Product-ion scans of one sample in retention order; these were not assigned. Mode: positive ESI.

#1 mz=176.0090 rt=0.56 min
up to 10%: 86.005 / 105.010 / 117.996 | over 10%: 77.990 / 86.998 / 95.009 / 95.110 / 99.004 / 104.013 / 129.005 / 147.008

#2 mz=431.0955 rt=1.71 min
up to 10%: 169.074 / 197.097 / 341.062 / 373.021 / 414.100 | over 10%: 311.067 / 413.082 / 431.097

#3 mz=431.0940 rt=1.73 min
up to 10%: 143.034 / 216.945 / 311.052 / 395.047 / 414.087 | over 10%: 341.020 / 341.075 / 413.085 / 431.097

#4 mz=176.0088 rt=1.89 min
up to 10%: 76.999 / 79.023 / 81.992 / 86.058 / 109.029 / 113.020 / 116.008 / 117.010 / 118.000 / 137.175 / 146.007 | over 10%: 77.986 / 86.006 / 95.010 / 96.000 / 104.014

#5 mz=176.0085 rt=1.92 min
up to 10%: 85.987 / 88.005 / 107.055 / 108.995 / 116.065 / 117.000 / 134.983 / 146.959 / 147.000 / 147.065 | over 10%: 76.998 / 86.003 / 86.994 / 95.010 / 96.005 / 104.011 / 105.013 / 116.006 / 125.010 / 146.007

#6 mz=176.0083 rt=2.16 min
up to 10%: 88.000 / 90.001 / 95.999 / 105.013 / 108.012 / 116.997 / 144.855 / 146.007 | over 10%: 77.001 / 86.004 / 86.999 / 95.009 / 104.014 / 116.010 / 125.010

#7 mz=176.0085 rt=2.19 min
up to 10%: 74.974 / 76.996 / 79.022 / 97.950 / 109.010 / 117.891 / 118.143 / 126.006 | over 10%: 81.997 / 86.005 / 86.996 / 95.009 / 96.002 / 104.012 / 105.010 / 116.007

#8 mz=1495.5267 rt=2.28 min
up to 10%: 95.089 / 97.033 / 121.102 / 162.966 / 163.044 / 168.108 / 195.030 / 216.044 / 237.154 / 301.071 / 312.149 / 313.160 / 323.176 / 325.130 / 365.106 / 382.448 / 420.116 / 450.154 / 465.133 / 470.297 / 481.179 / 482.178 / 505.137 / 520.179 / 521.163 / 537.124 / 571.769 / 586.280 / 773.280 / 880.223 | over 10%: 145.050 / 149.097 / 150.100 / 167.108 / 293.140 / 311.150

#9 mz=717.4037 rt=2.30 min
up to 10%: 79.057 / 107.083 / 115.077 / 119.060 / 119.093 / 121.104 / 123.079 / 135.082 / 141.054 / 147.076 / 163.072 / 173.134 / 191.139 / 202.114 / 210.097 / 223.153 / 261.182 / 286.079 / 327.191 / 458.138 / 519.041 / 701.156 | over 10%: 95.086 / 133.099 / 137.097 / 149.097 / 153.095 / 165.093 / 173.092 / 175.113 / 183.101 / 201.114 / 305.184 / 323.162 / 323.187 / 341.197

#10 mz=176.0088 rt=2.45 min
up to 10%: 77.000 / 87.985 / 91.976 / 96.006 / 100.987 / 102.953 / 113.021 / 134.978 | over 10%: 86.005 / 86.990 / 95.010 / 104.014 / 116.006 / 118.000 / 125.012

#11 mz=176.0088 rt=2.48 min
up to 10%: 86.111 / 92.987 / 96.008 / 97.005 / 105.008 / 107.002 / 109.024 / 118.002 / 125.000 / 126.012 / 127.008 | over 10%: 86.005 / 86.994 / 95.009 / 104.016 / 116.004 / 146.008

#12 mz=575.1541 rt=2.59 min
up to 10%: 93.073 / 107.049 / 123.047 / 133.064 / 152.986 / 156.041 / 162.066 / 163.034 / 171.031 / 172.032 / 231.018 / 241.049 / 245.080 / 253.086 / 269.084 / 271.098 / 285.078 / 286.067 / 297.073 / 309.068 / 313.036 / 313.065 / 350.082 / 405.143 / 421.092 / 423.114 / 424.110 / 435.103 / 436.116 / 557.145 | over 10%: 153.018 / 154.022 / 155.035 / 161.060 / 287.091 / 288.096

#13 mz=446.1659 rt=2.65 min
up to 10%: 137.063 / 150.135 / 161.060 / 180.064 / 190.091 / 217.087 / 268.111 / 275.105 / 288.118 / 315.127 / 315.235 / 446.170 | over 10%: 136.062 / 179.071 / 314.122

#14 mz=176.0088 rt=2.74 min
up to 10%: 77.989 / 95.131 / 105.860 / 171.001 | over 10%: 77.103 / 86.006 / 86.993 / 95.010 / 96.002 / 103.992 / 104.015 / 107.004 / 116.006 / 119.997 / 125.012 / 126.009

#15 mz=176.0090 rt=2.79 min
up to 10%: 76.991 / 86.002 / 86.993 / 116.006 | over 10%: 95.010 / 104.016 / 146.006

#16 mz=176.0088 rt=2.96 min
up to 10%: 109.987 / 125.011 | over 10%: 76.997 / 85.999 / 86.991 / 95.010 / 96.001 / 103.996 / 104.014 / 116.007 / 146.009

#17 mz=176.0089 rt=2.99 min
up to 10%: 76.997 / 86.992 / 95.076 / 96.005 / 98.044 / 104.014 / 107.988 / 125.011 / 137.000 | over 10%: 86.004 / 95.009 / 116.005 / 116.995 / 146.006

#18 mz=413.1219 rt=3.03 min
up to 10%: 79.019 / 135.047 / 140.056 / 141.071 / 145.029 / 148.059 / 149.030 / 153.047 / 167.092 / 168.050 / 181.065 / 197.068 / 203.063 / 215.984 / 216.983 / 217.012 / 222.063 / 236.028 / 244.023 / 253.094 / 256.078 / 273.035 / 287.060 / 298.054 / 378.104 / 394.288 / 395.139 / 407.024 | over 10%: 193.015 / 197.972 / 223.040 / 235.026 / 241.050 / 269.042 / 297.042 / 379.255

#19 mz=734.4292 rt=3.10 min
up to 10%: 79.050 / 81.071 / 85.027 / 94.068 / 95.083 / 98.106 / 109.105 / 113.024 / 121.097 / 127.041 / 134.096 / 147.117 / 149.133 / 173.047 / 208.210 / 220.209 / 238.218 / 284.179 / 319.319 / 336.289 / 337.329 / 372.344 / 399.124 / 544.371 / 544.413 / 698.399 / 700.419 / 717.435 / 724.080 | over 10%: 141.018 / 159.030 / 318.315 / 336.326 / 354.338 / 716.418 / 734.437

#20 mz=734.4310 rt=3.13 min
up to 10%: 81.067 / 82.075 / 83.081 / 95.085 / 96.078 / 107.062 / 107.081 / 113.019 / 123.097 / 123.118 / 141.130 / 147.116 / 149.130 / 159.030 / 173.045 / 204.186 / 208.205 / 209.194 / 319.320 / 336.288 / 337.334 / 433.128 / 508.375 / 526.371 / 527.378 / 544.382 / 545.385 / 657.818 / 698.420 / 716.323 | over 10%: 141.020 / 318.317 / 336.330 / 354.339 / 716.436 / 734.438

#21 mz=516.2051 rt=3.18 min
up to 10%: 197.061 / 225.058 / 229.051 / 235.023 / 242.054 / 253.049 / 270.049 / 315.069 / 370.127 / 439.201 | over 10%: 241.050 / 269.046 / 297.041 / 298.045 / 314.068 / 438.193

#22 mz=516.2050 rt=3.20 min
up to 10%: 141.068 / 152.064 / 165.019 / 197.061 / 217.018 / 225.055 / 229.051 / 242.060 / 252.045 / 270.051 / 315.079 / 439.194 | over 10%: 235.024 / 241.052 / 269.046 / 297.042 / 298.042 / 314.068 / 438.193

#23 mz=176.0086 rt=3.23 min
up to 10%: 76.992 / 77.990 / 78.983 / 79.022 / 86.031 / 86.993 / 108.013 / 109.988 / 113.018 / 125.009 | over 10%: 86.004 / 95.009 / 95.999 / 104.013 / 109.028 / 116.005 / 146.010

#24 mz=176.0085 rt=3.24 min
up to 10%: 85.982 / 94.943 / 94.968 / 95.070 / 95.132 | over 10%: 86.005 / 86.993 / 95.009 / 95.999 / 104.014 / 105.013 / 107.001 / 108.015 / 116.007 / 125.013

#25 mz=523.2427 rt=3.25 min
up to 10%: 340.071 / 376.118 / 394.131 | over 10%: 294.040 / 295.040 / 338.067 / 339.070 / 462.194 / 463.196 / 523.247

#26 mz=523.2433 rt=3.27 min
up to 10%: 394.132 / 463.197 | over 10%: 294.041 / 295.044 / 338.068 / 339.072 / 462.194 / 523.250

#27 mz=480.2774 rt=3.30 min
up to 10%: 93.068 / 95.085 / 96.044 / 121.092 / 133.065 / 135.047 / 157.103 / 164.107 / 168.096 / 171.115 / 185.134 / 194.114 / 195.117 / 204.150 / 210.138 / 220.170 / 225.163 / 251.125 / 257.143 / 270.187 / 286.214 / 290.189 / 341.254 / 342.249 / 349.247 | over 10%: 119.085 / 138.091 / 145.100 / 166.086 / 169.100 / 366.243 / 367.245 / 384.255 / 385.256 / 402.264 / 403.269

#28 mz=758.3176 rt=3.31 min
up to 10%: 97.104 / 130.999 / 141.059 / 149.063 / 161.054 / 179.065 / 219.100 / 224.153 / 231.041 / 231.079 / 233.087 / 253.049 / 259.062 / 270.118 / 279.122 / 287.135 / 301.105 / 341.151 / 343.100 / 347.174 / 427.122 / 484.151 / 581.150 | over 10%: 135.044 / 151.075 / 161.097 / 162.068 / 173.058 / 201.101 / 203.072 / 207.098 / 217.018 / 217.063 / 262.155 / 275.197 / 353.139

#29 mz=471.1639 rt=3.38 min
up to 10%: 105.051 / 105.071 / 115.042 / 123.037 / 125.058 / 127.033 / 133.065 / 149.059 / 151.033 / 155.084 / 171.053 / 178.093 / 178.227 / 190.058 / 192.993 / 207.103 / 219.069 / 251.036 / 257.223 / 285.242 / 294.102 / 347.051 | over 10%: 161.060 / 162.063 / 167.072 / 179.070 / 180.075 / 275.092 / 293.102

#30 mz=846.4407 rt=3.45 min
up to 10%: 111.044 / 120.089 / 129.055 / 133.067 / 136.085 / 432.238 | over 10%: 107.087 / 119.085 / 135.080 / 281.139 / 415.212 / 416.213

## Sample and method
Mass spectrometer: Maxis II HD Bruker q-TOF
Run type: standard
Material: (2R)-2-[(1E,3E)-penta-1,3-dienyl]-2,3-dihydro-1-benzofuran-5,7-diol
Title: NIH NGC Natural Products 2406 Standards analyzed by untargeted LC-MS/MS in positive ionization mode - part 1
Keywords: Natural Products, NIH, Standards, Spectral libraries, Pure compounds
Accession: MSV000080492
